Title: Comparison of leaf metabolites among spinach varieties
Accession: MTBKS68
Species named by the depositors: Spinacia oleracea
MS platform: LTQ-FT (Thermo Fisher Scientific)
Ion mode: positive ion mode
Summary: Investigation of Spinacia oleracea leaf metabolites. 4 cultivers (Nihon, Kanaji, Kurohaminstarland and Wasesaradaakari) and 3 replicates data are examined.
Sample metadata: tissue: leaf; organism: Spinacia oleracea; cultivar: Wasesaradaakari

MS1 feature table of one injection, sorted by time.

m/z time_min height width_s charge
235.180 0.14 3.1e5 17 -
540.616 0.34 6.0e4 9 -
235.181 0.63 2.8e5 10 -
380.032 0.63 1.5e5 33 -
380.032 0.85 1.3e5 13 -
236.184 1.02 5.6e4 16 -
236.184 1.24 6.1e4 37 -
376.042 1.24 4.8e4 11 -
609.263 1.41 5.5e4 41 -
810.401 1.53 8.8e4 12 -
376.042 1.53 5.1e4 17 -
376.038 1.64 5.4e5 41 -
236.184 1.93 6.1e4 32 -
235.181 2.07 2.9e5 10 -
376.038 2.10 5.5e5 31 -
380.032 2.10 1.5e5 77 -
236.184 2.42 5.7e4 28 -
379.039 2.45 7.5e4 100 -
376.038 2.62 7.0e5 168 1
236.184 2.62 6.6e4 16 -
308.001 2.62 4.9e4 75 -
810.399 2.71 6.0e4 12 -
609.297 2.76 6.0e4 8 -
380.032 2.92 1.6e5 12 -
378.035 3.06 5.1e5 14 1
235.181 3.12 3.0e5 14 1
377.042 3.12 9.1e4 11 -
380.032 3.38 1.6e5 16 1
377.041 3.38 9.3e4 26 -
308.001 3.55 4.6e4 40 -
810.399 3.65 6.1e4 16 -
235.181 3.69 3.5e5 30 1
380.032 3.69 1.6e5 12 -
376.043 3.69 6.0e4 12 1
380.032 4.02 1.5e5 33 -
810.399 4.18 5.6e4 43 -
380.032 4.38 1.5e5 14 -
379.039 4.38 7.7e4 50 -
376.043 4.38 5.5e4 8 -
236.184 4.56 6.1e4 27 -
609.291 4.87 6.2e4 22 -
235.181 4.90 2.8e5 7 -
379.038 5.03 7.1e4 16 -
378.035 5.14 5.8e5 123 -
235.180 5.14 3.4e5 49 1
380.032 5.14 1.6e5 46 -
377.042 5.14 9.5e4 97 -
609.264 5.14 6.2e4 200 1
376.043 5.33 5.8e4 8 -
379.039 5.69 9.0e4 17 -
376.042 5.72 6.5e4 16 1
376.038 5.82 6.5e5 57 1
540.616 5.82 7.2e4 12 -
236.184 5.82 7.1e4 36 -
810.435 5.82 4.9e4 21 -
378.035 5.99 5.1e5 16 1
352.244 6.23 2.1e6 6 1
469.323 6.23 7.2e5 6 -
586.401 6.23 5.9e5 6 -
118.086 6.23 1.3e5 6 -
236.167 6.23 5.4e4 10 -
394.318 6.23 5.0e4 16 -
118.086 6.26 1.0e5 7 -
381.077 6.31 6.6e4 10 -
343.123 6.41 8.3e4 6 -
686.242 6.41 5.3e4 19 -
667.228 6.41 5.0e4 13 -
157.097 6.45 1.2e5 6 -
487.165 6.45 6.5e4 11 -
325.113 6.48 5.0e5 15 1
458.186 6.48 3.9e5 9 1
649.217 6.48 1.3e5 11 1
325.110 6.48 7.7e4 20 -
458.182 6.48 5.4e4 11 -
800.302 6.48 4.8e4 9 -
343.123 6.51 8.3e4 12 -
685.239 6.56 2.0e5 20 -
504.192 6.56 8.4e4 10 -
1027.354 6.56 6.7e4 17 -
376.037 6.59 1.1e5 19 -
1065.310 6.59 6.5e4 16 -
1044.381 6.59 5.6e4 16 1
360.150 6.62 2.5e5 15 1
723.195 6.62 2.3e5 18 -
702.265 6.62 1.7e5 18 1
543.132 6.65 2.0e5 11 1
522.202 6.65 1.1e5 11 1
263.016 6.65 5.2e4 7 -
287.124 6.68 2.0e5 7 1
629.239 6.68 1.4e5 7 1
724.198 6.71 6.4e4 18 1
381.079 6.74 3.0e5 30 1
263.016 6.74 1.1e5 10 -
235.181 6.74 5.3e4 10 -
376.038 6.79 1.4e5 19 1
235.180 6.82 7.8e4 25 -
664.115 6.87 3.7e5 5 1
534.145 6.87 3.2e5 6 -
348.070 6.87 1.6e5 5 -
218.066 6.87 8.1e4 5 -
328.160 6.87 7.2e4 8 -
308.091 6.90 3.2e6 5 1
308.089 6.90 5.2e5 6 -
159.113 6.90 3.0e5 5 -
613.158 6.90 2.1e5 6 -
177.039 6.90 5.1e4 8 -
727.181 6.92 4.2e5 7 1
650.206 6.92 1.5e5 11 -
159.113 6.95 3.2e5 7 -
460.202 6.95 5.3e4 8 -
360.150 7.07 9.4e4 6 -
222.061 7.07 7.3e4 6 -
585.105 7.07 5.4e4 9 -
235.180 7.13 6.3e4 8 -
360.150 7.15 1.1e5 28 1
381.079 7.18 8.8e4 30 -
210.060 7.28 5.9e4 9 -
210.061 7.33 8.1e4 5 -
210.061 7.41 1.3e5 25 -
230.990 7.44 2.1e5 28 1
423.017 7.44 1.1e5 25 1
402.087 7.44 6.5e4 19 -
210.060 7.51 1.3e5 11 -
381.079 7.65 5.9e4 35 -
235.180 8.04 8.1e4 67 1
378.035 8.07 1.4e5 106 -
360.150 8.36 5.9e4 46 -
378.035 8.44 1.3e5 39 -
235.180 9.30 8.3e4 164 -
378.035 9.50 1.4e5 47 -
308.089 9.99 2.9e5 8 -
308.085 9.99 1.8e5 8 -
534.145 9.99 6.8e4 8 -
500.118 10.03 9.2e4 6 -
376.038 10.06 1.9e5 198 1
402.087 10.06 8.2e4 7 -
230.990 10.06 6.1e4 9 -
596.061 10.06 5.1e4 7 -
500.048 10.09 7.9e4 7 -
404.034 10.09 5.6e4 11 2
230.990 10.09 5.6e4 7 -
235.181 10.84 6.0e4 12 1
307.083 10.93 1.2e5 12 -
613.158 10.93 4.8e4 14 1
378.035 11.36 1.3e5 24 1
235.180 11.40 7.7e4 57 1
173.128 11.66 8.4e4 36 -
173.128 11.88 3.5e5 15 1
132.102 11.91 5.4e4 11 -
378.035 12.02 1.4e5 50 1
182.081 12.07 2.2e5 7 -
223.107 12.07 2.2e5 7 -
235.180 12.10 8.2e4 21 -
173.128 12.29 6.2e5 12 1
378.034 12.29 1.3e5 17 -
132.102 12.29 7.1e4 12 -
173.128 12.49 1.1e5 7 -
727.181 12.82 4.0e5 8 1
378.035 12.82 1.4e5 36 -
199.191 13.02 1.7e5 8 -
378.035 13.25 1.4e5 34 -
235.180 13.25 8.9e4 72 -
209.128 13.44 5.8e4 8 -
209.128 13.50 8.0e4 8 -
378.035 13.92 1.5e5 22 1
235.180 13.99 9.6e4 53 1
198.112 14.19 5.7e4 8 -
166.086 14.32 6.4e4 6 -
378.035 14.42 1.5e5 39 -
235.180 14.42 9.6e4 6 -
166.086 14.45 1.7e5 13 1
207.112 14.49 5.1e5 11 1
166.086 14.52 4.1e5 8 1
207.113 14.55 5.8e5 9 1
610.283 14.55 9.1e4 710 -
166.086 14.58 2.8e5 9 -
235.180 14.61 8.5e4 13 1
810.916 14.93 1.3e5 546 -
235.181 15.26 8.6e4 15 -
378.035 15.61 1.7e5 82 1
645.249 15.86 5.3e4 15 1
376.038 15.91 1.8e5 12 -
903.230 15.94 2.0e5 16 1
376.038 16.31 2.4e5 37 -
378.035 16.31 2.0e5 64 -
810.414 16.31 1.5e5 732 1
235.180 16.31 1.3e5 164 1
266.232 16.31 4.7e4 87 -
386.202 16.45 4.8e4 11 -
385.185 16.58 5.9e4 11 1
965.276 16.67 8.1e4 9 1
380.032 16.74 5.8e4 170 -
205.096 16.88 2.8e5 8 1
409.186 16.91 4.7e4 5 -
593.197 16.94 1.3e5 13 1
205.097 16.97 8.3e5 11 1
246.124 16.97 3.7e5 11 1
246.123 16.97 3.4e5 9 1
409.187 16.97 1.2e5 5 -
737.239 17.00 4.6e4 8 -
